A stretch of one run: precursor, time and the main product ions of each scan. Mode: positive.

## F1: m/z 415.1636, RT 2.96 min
147.045: 8
153.024: 5
163.038: 12
171.033: 6
173.061: 9
181.050: 5
184.107: 5
190.062: 7
201.048: 6
209.049: 8
227.059: 48
233.087: 8
245.068: 68
246.073: 9
263.082: 94
263.129: 6
279.046: 5
281.095: 5
288.120: 9
297.124: 6
413.237: 8
415.163: 100

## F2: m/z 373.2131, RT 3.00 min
89.058: 88
105.069: 11
133.087: 86
134.087: 13
135.117: 21
137.057: 12
144.077: 81
149.061: 17
166.094: 29
170.062: 17
175.147: 12
177.114: 20
180.065: 12
188.102: 26
190.128: 10
210.117: 14
211.166: 100
221.140: 14
231.085: 10
241.171: 10
265.163: 11
303.161: 10

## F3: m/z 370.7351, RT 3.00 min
87.045: 16
89.058: 100
102.068: 19
131.069: 14
133.085: 62
140.108: 13
144.075: 43
149.102: 12
155.097: 47
175.125: 15
177.113: 99
188.102: 23
191.101: 13
193.154: 13
199.126: 24
211.167: 41
221.135: 30
228.161: 12
250.101: 12
265.154: 12
300.105: 12
369.177: 22

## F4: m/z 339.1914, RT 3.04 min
83.086: 2
95.084: 2
126.092: 2
133.085: 2
136.075: 15
151.073: 2
164.070: 35
164.111: 2
165.030: 1
165.073: 1
170.060: 1
182.080: 36
183.061: 3
183.082: 4
193.047: 2
196.182: 1
267.157: 4
290.158: 1
299.055: 2
322.186: 2
337.103: 100
337.166: 2

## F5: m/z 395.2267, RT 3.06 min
89.058: 100
91.074: 6
124.083: 7
133.085: 86
144.077: 39
155.111: 9
166.089: 52
177.110: 44
178.112: 9
180.108: 7
188.104: 41
199.126: 11
210.118: 16
221.136: 13
232.130: 10
243.151: 7
254.143: 7
261.139: 10
262.158: 7
283.176: 8
393.202: 14
393.237: 9

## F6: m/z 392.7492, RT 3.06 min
80.053: 13
87.043: 11
89.058: 100
102.067: 7
120.085: 6
133.085: 60
144.076: 16
146.093: 7
155.097: 15
163.044: 7
169.091: 5
177.111: 59
178.113: 6
180.102: 6
199.121: 11
221.140: 26
305.187: 8
309.190: 7
384.240: 12
391.101: 7
391.187: 6
391.212: 13

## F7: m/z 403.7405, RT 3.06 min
89.059: 100
124.080: 21
133.086: 81
144.077: 53
166.085: 17
175.099: 16
177.114: 24
183.085: 18
188.101: 24
189.049: 17
197.108: 16
210.117: 33
221.138: 20
232.129: 48
240.106: 22
254.142: 27
257.057: 18
381.701: 20
384.741: 23
395.224: 82
395.728: 42
401.199: 18

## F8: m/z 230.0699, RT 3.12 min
77.037: 2
95.048: 1
105.032: 59
106.036: 10
117.001: 1
119.000: 1
145.018: 3
149.059: 20
150.062: 17
151.066: 3
160.990: 8
163.027: 8
179.001: 11
181.036: 4
197.012: 25
198.015: 1
207.053: 8
212.099: 4
215.022: 29
216.027: 2
225.065: 6
230.070: 100

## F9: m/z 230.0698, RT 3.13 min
77.038: 2
95.047: 2
100.990: 1
105.033: 69
106.036: 7
145.016: 5
147.015: 1
149.059: 20
150.063: 15
160.991: 8
163.029: 8
179.002: 17
181.038: 5
197.012: 32
198.015: 2
207.053: 9
211.098: 1
212.098: 2
215.023: 34
216.026: 4
225.064: 4
230.070: 100

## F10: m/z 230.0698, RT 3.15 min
105.033: 57
106.037: 6
117.000: 1
118.999: 1
137.010: 1
145.015: 4
149.059: 21
150.064: 16
160.992: 6
163.027: 8
179.001: 15
180.003: 3
181.038: 5
186.068: 1
197.013: 18
199.023: 2
207.053: 6
212.096: 3
215.024: 28
216.026: 3
225.063: 7
230.070: 100

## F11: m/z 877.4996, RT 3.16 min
89.058: 2
140.035: 1
165.024: 1
165.061: 1
181.050: 1
307.904: 1
341.108: 1
345.124: 1
453.181: 1
534.334: 1
536.139: 1
538.196: 1
599.308: 1
621.207: 1
691.702: 1
777.977: 1
844.131: 1
868.279: 1
873.547: 4
874.294: 1
874.546: 2
877.498: 100

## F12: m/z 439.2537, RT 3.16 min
80.053: 3
87.045: 2
89.058: 27
102.067: 4
124.083: 2
133.085: 25
144.078: 4
155.098: 5
166.089: 7
177.111: 13
188.102: 6
199.125: 4
210.120: 3
221.138: 4
232.141: 3
233.078: 100
254.143: 3
299.101: 3
437.151: 2
437.206: 3
437.237: 3
439.254: 3

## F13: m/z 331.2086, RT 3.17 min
86.094: 2
105.033: 2
121.097: 1
141.089: 2
149.059: 45
150.059: 2
154.101: 1
156.108: 1
200.099: 1
204.061: 1
215.018: 1
215.125: 2
226.110: 1
230.070: 5
255.112: 5
284.104: 2
295.112: 2
301.123: 2
329.150: 2
329.190: 10
329.250: 1
331.209: 100

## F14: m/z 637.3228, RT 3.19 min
164.067: 2
180.100: 2
211.124: 2
225.140: 2
269.127: 2
270.137: 4
271.143: 5
283.145: 1
284.148: 2
285.161: 6
319.168: 2
329.150: 2
343.164: 55
344.172: 80
345.174: 16
346.181: 2
469.257: 10
470.262: 3
512.238: 6
513.244: 2
635.305: 4
637.323: 100

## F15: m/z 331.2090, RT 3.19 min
105.030: 3
124.085: 4
149.059: 73
150.063: 9
170.142: 2
196.060: 2
199.147: 2
207.078: 2
211.081: 2
215.025: 4
220.088: 2
230.069: 4
243.166: 2
244.127: 2
252.097: 3
278.113: 2
281.182: 2
293.193: 2
301.110: 2
329.149: 10
329.190: 4
331.208: 100

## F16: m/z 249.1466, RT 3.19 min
99.043: 19
99.077: 20
105.032: 16
123.115: 17
135.081: 23
148.121: 18
149.127: 18
155.054: 15
158.062: 28
159.076: 17
160.993: 15
167.064: 21
168.148: 21
189.027: 22
189.128: 16
190.099: 18
193.150: 18
195.076: 18
197.008: 15
215.024: 22
222.046: 21
249.150: 100

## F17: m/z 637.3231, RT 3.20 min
180.101: 1
211.125: 2
269.129: 2
270.134: 2
271.144: 7
283.142: 1
284.148: 2
285.158: 7
286.164: 1
299.174: 2
329.149: 2
343.165: 44
344.173: 78
345.176: 18
346.180: 3
468.250: 2
469.258: 12
470.259: 4
512.240: 9
513.242: 3
635.305: 1
637.324: 100

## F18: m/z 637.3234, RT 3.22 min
180.100: 2
211.125: 3
269.124: 2
271.144: 7
284.152: 3
285.159: 11
323.180: 2
329.152: 3
330.155: 2
343.120: 2
343.166: 63
344.172: 100
345.145: 3
345.178: 20
346.178: 2
469.254: 15
470.269: 4
471.266: 2
512.241: 14
513.244: 3
635.300: 3
637.323: 89

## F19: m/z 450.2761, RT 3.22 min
89.058: 64
111.074: 22
124.081: 17
133.086: 100
142.092: 12
146.094: 27
155.099: 29
177.112: 67
188.115: 13
199.127: 30
209.086: 15
230.046: 12
233.076: 19
236.091: 13
260.129: 12
275.084: 27
301.145: 15
324.118: 12
379.135: 13
433.225: 13
447.239: 26
450.276: 21

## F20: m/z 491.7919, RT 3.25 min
80.053: 15
89.057: 90
133.085: 100
144.077: 23
166.089: 83
175.099: 19
177.112: 63
188.101: 33
189.041: 13
210.117: 29
221.140: 25
232.132: 60
240.115: 16
243.151: 28
254.141: 27
276.157: 30
277.103: 13
298.178: 23
472.286: 14
472.792: 21
483.280: 86
483.782: 48

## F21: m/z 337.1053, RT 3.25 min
133.064: 5
188.069: 4
192.104: 1
197.009: 2
205.099: 3
214.121: 2
215.017: 2
222.077: 2
229.138: 3
230.071: 1
243.115: 3
244.119: 2
257.130: 9
285.125: 6
286.125: 3
299.211: 2
303.132: 11
304.138: 4
322.137: 1
335.123: 2
335.178: 11
337.105: 100

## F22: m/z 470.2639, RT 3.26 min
89.058: 16
124.078: 7
126.090: 4
133.084: 16
152.069: 3
155.101: 4
164.103: 4
166.085: 8
177.111: 17
178.087: 4
180.103: 4
199.126: 7
221.139: 5
261.107: 4
271.146: 3
285.161: 5
344.173: 6
345.181: 39
346.185: 8
468.268: 5
468.307: 10
470.266: 100

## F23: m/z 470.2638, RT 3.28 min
89.058: 15
126.089: 10
133.084: 7
156.076: 18
162.091: 4
166.087: 6
177.108: 5
180.100: 7
183.092: 4
233.078: 4
271.142: 6
285.165: 7
344.171: 11
345.135: 4
345.180: 67
346.129: 8
346.179: 12
467.262: 9
468.151: 4
468.231: 5
468.303: 35
470.265: 100

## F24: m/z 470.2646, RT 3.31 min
83.082: 1
89.059: 1
124.075: 1
126.092: 3
166.087: 8
180.100: 2
194.081: 2
197.106: 1
211.122: 3
213.137: 1
271.145: 4
272.150: 4
285.160: 4
286.157: 1
344.171: 4
345.181: 49
346.146: 1
346.184: 11
347.188: 3
467.260: 2
468.305: 4
470.266: 100

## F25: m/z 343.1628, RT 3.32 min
83.047: 1
84.088: 1
105.032: 7
107.085: 2
123.082: 2
125.098: 1
130.121: 2
135.056: 2
163.075: 36
164.077: 2
174.094: 2
198.087: 1
202.084: 2
257.109: 2
297.154: 2
307.086: 1
316.163: 2
325.206: 2
327.170: 1
341.163: 1
341.246: 1
343.163: 100

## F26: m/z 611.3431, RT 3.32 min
180.101: 5
211.124: 4
212.127: 5
225.140: 4
231.113: 4
271.142: 5
285.159: 16
301.154: 16
302.162: 3
321.182: 4
329.149: 7
343.165: 27
344.171: 41
345.174: 8
377.142: 3
468.248: 83
469.250: 20
470.250: 6
593.333: 57
594.334: 18
595.344: 4
611.344: 100

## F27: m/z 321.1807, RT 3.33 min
83.084: 8
108.080: 20
126.090: 30
134.096: 3
136.075: 31
150.091: 49
151.093: 5
168.101: 90
169.104: 11
178.086: 44
179.088: 5
196.096: 47
197.097: 5
233.164: 5
261.159: 8
275.174: 31
276.175: 4
293.184: 32
294.186: 6
303.169: 84
304.174: 14
321.181: 100

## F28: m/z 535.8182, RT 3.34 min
89.059: 96
102.068: 13
122.100: 15
133.084: 100
144.077: 28
177.112: 34
180.103: 18
188.105: 50
221.137: 28
229.079: 14
232.131: 23
254.141: 24
261.136: 14
305.190: 17
347.159: 13
397.234: 18
466.257: 15
525.331: 20
527.307: 44
527.811: 54
528.298: 30
535.817: 88

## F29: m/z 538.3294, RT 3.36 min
80.053: 7
87.043: 8
89.059: 75
90.062: 3
102.066: 11
117.089: 6
124.080: 19
133.085: 100
134.087: 5
155.100: 23
168.109: 5
177.112: 64
199.125: 26
221.138: 33
243.153: 19
265.164: 10
325.125: 4
353.213: 4
397.242: 3
443.191: 3
527.301: 3
535.289: 5

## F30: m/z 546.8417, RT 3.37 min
87.042: 5
89.058: 74
90.062: 5
133.085: 77
134.088: 5
166.089: 15
177.087: 5
177.113: 37
178.115: 6
188.104: 13
199.123: 6
210.118: 6
221.137: 27
230.157: 5
232.125: 8
233.079: 20
243.155: 7
252.165: 6
337.104: 100
338.112: 15
545.288: 8
546.844: 6

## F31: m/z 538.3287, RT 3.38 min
80.054: 22
89.058: 100
102.069: 13
124.080: 28
131.071: 10
133.085: 97
151.040: 10
155.096: 43
177.112: 33
180.100: 19
190.112: 10
199.123: 20
219.119: 10
221.138: 35
243.151: 15
330.108: 10
337.103: 25
338.185: 12
392.182: 10
397.238: 10
413.739: 10
535.292: 15

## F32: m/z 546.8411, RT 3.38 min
87.043: 4
89.058: 14
103.041: 3
133.085: 18
164.069: 4
177.113: 9
180.105: 5
188.104: 6
206.074: 3
210.115: 5
221.138: 3
232.131: 6
233.081: 13
253.195: 5
267.158: 5
335.184: 4
337.041: 5
337.105: 100
338.110: 18
339.102: 5
544.289: 7
545.258: 6

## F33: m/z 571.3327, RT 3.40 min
89.058: 99
133.084: 100
134.089: 9
144.077: 14
155.093: 12
166.090: 24
177.060: 9
177.112: 42
178.115: 10
188.103: 28
199.124: 11
210.115: 26
221.141: 22
232.128: 17
254.144: 16
265.166: 10
276.158: 13
309.198: 10
365.132: 19
568.290: 9
568.864: 11
569.357: 14

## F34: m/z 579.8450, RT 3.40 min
89.058: 83
124.039: 13
133.085: 90
144.078: 16
177.109: 61
188.105: 18
210.117: 30
221.136: 13
232.131: 19
254.140: 14
267.160: 15
337.102: 20
560.354: 12
568.859: 32
569.359: 28
571.331: 45
571.838: 32
572.338: 15
577.368: 28
577.869: 12
578.334: 17
579.847: 100

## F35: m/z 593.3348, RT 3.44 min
89.059: 5
133.084: 6
166.087: 5
177.111: 4
180.101: 2
210.115: 2
211.122: 4
221.138: 3
225.139: 4
269.130: 2
271.144: 2
285.159: 11
343.165: 41
344.172: 41
345.179: 23
346.182: 4
468.250: 20
469.255: 9
470.261: 9
471.267: 2
591.318: 20
593.334: 100

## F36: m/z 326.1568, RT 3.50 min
95.086: 9
126.090: 14
127.109: 9
131.086: 9
134.041: 9
143.091: 9
145.066: 27
149.096: 14
163.039: 17
170.119: 10
207.091: 11
211.122: 11
221.117: 90
239.125: 22
250.150: 10
264.214: 11
280.137: 10
302.067: 11
306.172: 11
307.187: 13
324.210: 19
326.155: 100

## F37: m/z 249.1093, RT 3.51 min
81.070: 1
83.049: 2
85.065: 2
109.061: 1
121.102: 2
122.036: 2
156.007: 2
163.027: 2
179.156: 1
181.033: 2
189.101: 1
189.164: 2
192.102: 3
200.979: 1
205.082: 2
215.017: 3
218.159: 1
225.076: 2
233.144: 1
249.110: 100

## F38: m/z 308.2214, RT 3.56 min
105.031: 1
122.059: 2
123.070: 1
127.097: 1
143.095: 1
163.081: 2
164.122: 1
168.850: 1
179.128: 4
180.094: 1
181.095: 1
192.140: 3
207.105: 2
261.816: 1
262.218: 2
283.029: 1
284.173: 1
288.139: 1
290.212: 29
291.154: 2
291.216: 6
308.222: 100

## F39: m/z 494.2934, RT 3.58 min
119.083: 4
133.084: 4
183.930: 4
188.118: 3
203.096: 4
259.061: 5
267.156: 5
285.071: 3
309.115: 4
325.279: 4
335.149: 4
396.325: 57
397.331: 24
398.307: 4
398.338: 6
414.337: 100
415.342: 36
416.339: 4
418.102: 3
492.199: 4
492.301: 5
494.295: 80

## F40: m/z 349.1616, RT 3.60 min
148.055: 2
160.112: 2
179.048: 2
179.073: 2
209.119: 2
216.036: 2
222.110: 3
222.159: 2
227.104: 2
261.109: 2
263.090: 2
275.178: 4
280.172: 2
283.101: 3
289.200: 2
291.175: 3
292.201: 2
307.155: 2
331.185: 3
347.129: 3
347.189: 5
349.162: 100

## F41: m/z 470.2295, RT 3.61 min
80.054: 3
123.044: 3
124.079: 3
133.087: 4
171.086: 3
180.102: 4
195.099: 3
197.111: 2
198.082: 2
213.102: 7
226.102: 2
233.075: 3
239.112: 3
281.131: 3
284.128: 3
285.121: 5
309.129: 3
317.148: 5
345.144: 100
346.148: 23
467.237: 4
470.228: 45

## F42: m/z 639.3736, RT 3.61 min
245.124: 4
283.148: 5
285.159: 15
286.166: 6
290.166: 4
301.151: 20
303.159: 4
329.151: 12
343.166: 20
344.174: 44
345.179: 15
408.229: 5
466.237: 4
468.250: 67
469.251: 28
470.253: 7
591.319: 7
593.333: 97
594.335: 40
595.343: 13
637.363: 7
639.377: 100

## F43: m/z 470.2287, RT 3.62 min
151.075: 4
166.048: 5
173.099: 5
174.076: 5
177.112: 8
183.093: 5
199.119: 4
201.169: 7
212.106: 4
213.102: 4
213.140: 4
228.985: 4
269.102: 4
317.144: 8
344.119: 4
345.144: 100
346.144: 11
424.210: 6
467.211: 4
467.261: 12
468.263: 5
470.223: 31

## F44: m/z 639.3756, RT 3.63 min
211.122: 5
270.134: 3
285.163: 8
289.157: 4
301.157: 8
325.201: 3
329.151: 8
330.153: 6
343.166: 19
344.173: 27
345.174: 7
408.227: 6
468.194: 3
468.248: 84
469.255: 28
470.255: 6
593.334: 92
594.338: 38
595.344: 8
637.257: 4
637.356: 6
639.377: 100

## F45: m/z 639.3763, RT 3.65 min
144.077: 8
166.087: 9
205.119: 8
239.162: 8
269.123: 9
272.117: 7
301.156: 26
329.153: 8
333.187: 10
343.163: 14
344.171: 18
345.180: 13
347.160: 9
365.130: 8
467.241: 9
468.250: 100
469.253: 39
593.331: 88
594.347: 17
595.343: 14
637.367: 9
639.379: 78

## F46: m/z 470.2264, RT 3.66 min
83.050: 4
121.097: 6
126.089: 5
138.056: 5
157.059: 5
163.118: 5
213.101: 6
213.148: 4
261.115: 5
267.119: 7
284.133: 6
287.205: 7
306.974: 5
323.145: 5
345.144: 100
346.148: 7
346.182: 6
347.143: 5
354.259: 5
467.276: 9
468.214: 8
470.222: 39

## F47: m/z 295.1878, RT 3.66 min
101.948: 16
107.090: 16
120.052: 11
125.093: 14
127.110: 21
135.113: 16
147.115: 11
163.111: 18
167.005: 16
175.080: 15
191.074: 13
191.102: 13
197.016: 13
201.092: 12
203.037: 16
209.117: 100
210.115: 17
248.175: 14
277.183: 16
277.217: 14
293.173: 50
295.185: 57

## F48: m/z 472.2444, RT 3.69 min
126.089: 5
180.102: 5
213.104: 3
213.139: 4
227.121: 6
233.076: 4
241.132: 6
269.131: 6
270.112: 5
274.128: 4
286.128: 4
287.139: 26
288.137: 8
302.137: 6
329.146: 4
330.138: 5
345.146: 5
347.159: 31
348.170: 5
412.223: 12
470.234: 3
472.245: 100

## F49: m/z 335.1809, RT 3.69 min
83.050: 1
141.091: 1
149.059: 4
150.062: 4
151.110: 1
175.108: 1
176.078: 1
192.100: 1
202.157: 1
233.086: 2
246.222: 1
250.088: 1
255.146: 1
273.152: 1
282.083: 1
292.163: 1
315.116: 2
319.197: 1
333.093: 12
333.170: 3
333.207: 2
335.182: 100

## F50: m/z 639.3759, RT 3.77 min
126.091: 6
180.101: 10
211.126: 12
245.126: 7
285.159: 14
301.152: 11
302.158: 7
329.147: 10
337.107: 6
343.169: 16
344.174: 58
345.175: 11
466.227: 6
468.249: 89
469.252: 30
591.311: 6
593.334: 100
594.333: 32
595.336: 12
637.215: 5
637.347: 6
639.377: 53

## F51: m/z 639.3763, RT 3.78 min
211.121: 6
212.131: 6
224.128: 6
289.154: 10
301.155: 11
302.159: 7
329.151: 12
343.164: 17
344.173: 51
345.178: 14
468.249: 85
469.252: 23
470.257: 8
501.233: 9
514.293: 5
591.314: 7
593.333: 100
594.339: 34
595.341: 6
621.343: 6
637.309: 5
639.377: 54

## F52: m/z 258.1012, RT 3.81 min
94.870: 8
105.032: 77
106.034: 14
160.991: 21
163.074: 53
164.078: 49
165.075: 9
178.997: 15
181.005: 10
197.011: 19
198.015: 12
214.986: 8
215.024: 29
219.134: 8
230.111: 12
232.109: 11
232.246: 10
235.102: 8
238.085: 12
240.133: 10
249.977: 8
258.103: 100

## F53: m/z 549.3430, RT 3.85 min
122.097: 3
126.089: 3
166.086: 3
180.102: 4
226.145: 4
233.077: 6
241.170: 6
261.105: 3
299.176: 28
300.184: 11
301.190: 29
302.194: 6
309.198: 3
337.102: 34
338.110: 7
424.222: 3
424.258: 23
425.258: 5
426.274: 11
427.280: 5
547.326: 17
549.344: 100

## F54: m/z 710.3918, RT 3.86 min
79.053: 12
229.126: 11
260.153: 16
291.138: 12
293.123: 11
345.179: 12
365.129: 18
365.182: 12
381.234: 13
399.250: 12
440.767: 12
458.207: 11
460.232: 12
470.254: 13
473.192: 16
583.357: 15
585.307: 31
706.302: 12
707.423: 16
708.371: 30
708.433: 22
710.395: 100

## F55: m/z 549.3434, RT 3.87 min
164.070: 3
197.011: 2
225.137: 7
226.145: 2
227.154: 5
239.153: 3
241.169: 5
257.163: 2
271.144: 4
285.157: 4
299.175: 74
300.182: 82
301.188: 28
302.197: 3
331.064: 5
422.244: 2
424.260: 18
425.266: 12
426.273: 10
427.270: 3
547.328: 7
549.344: 100

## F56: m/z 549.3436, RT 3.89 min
164.070: 2
197.107: 2
198.114: 2
211.124: 2
225.139: 7
226.145: 3
227.155: 5
239.154: 2
240.158: 2
241.170: 6
271.142: 5
285.158: 7
299.176: 86
300.183: 99
301.186: 23
302.190: 2
331.063: 3
424.259: 14
425.266: 18
426.274: 6
547.328: 9
549.344: 100

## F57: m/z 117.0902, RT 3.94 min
116.963: 100
117.069: 100

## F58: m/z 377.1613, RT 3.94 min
105.032: 4
160.993: 3
166.059: 2
179.001: 7
191.058: 3
197.011: 9
197.082: 3
206.088: 2
209.068: 1
215.022: 8
216.026: 1
258.102: 100
259.106: 6
277.077: 2
295.083: 5
313.094: 4

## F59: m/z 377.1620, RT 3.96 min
105.033: 2
160.989: 4
179.001: 6
191.059: 2
197.012: 11
197.082: 5
206.088: 2
209.068: 1
215.023: 8
258.101: 100
259.105: 7
260.098: 2
277.074: 1
295.085: 8
313.094: 4

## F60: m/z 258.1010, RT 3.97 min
105.032: 30
106.036: 4
112.989: 2
117.089: 8
118.093: 2
145.069: 5
154.075: 4
160.991: 10
163.074: 22
164.078: 18
179.001: 25
191.056: 5
197.012: 28
197.083: 28
198.015: 2
206.087: 17
209.065: 8
215.022: 53
216.026: 5
233.029: 3
240.130: 4
258.100: 100

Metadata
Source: Homo sapiens
Acquired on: maXis
Preparation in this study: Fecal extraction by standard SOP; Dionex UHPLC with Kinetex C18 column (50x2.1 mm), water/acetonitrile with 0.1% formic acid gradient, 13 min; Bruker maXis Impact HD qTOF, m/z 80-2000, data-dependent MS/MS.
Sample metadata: material: feces
Dataset: Danone fermentation study
MassIVE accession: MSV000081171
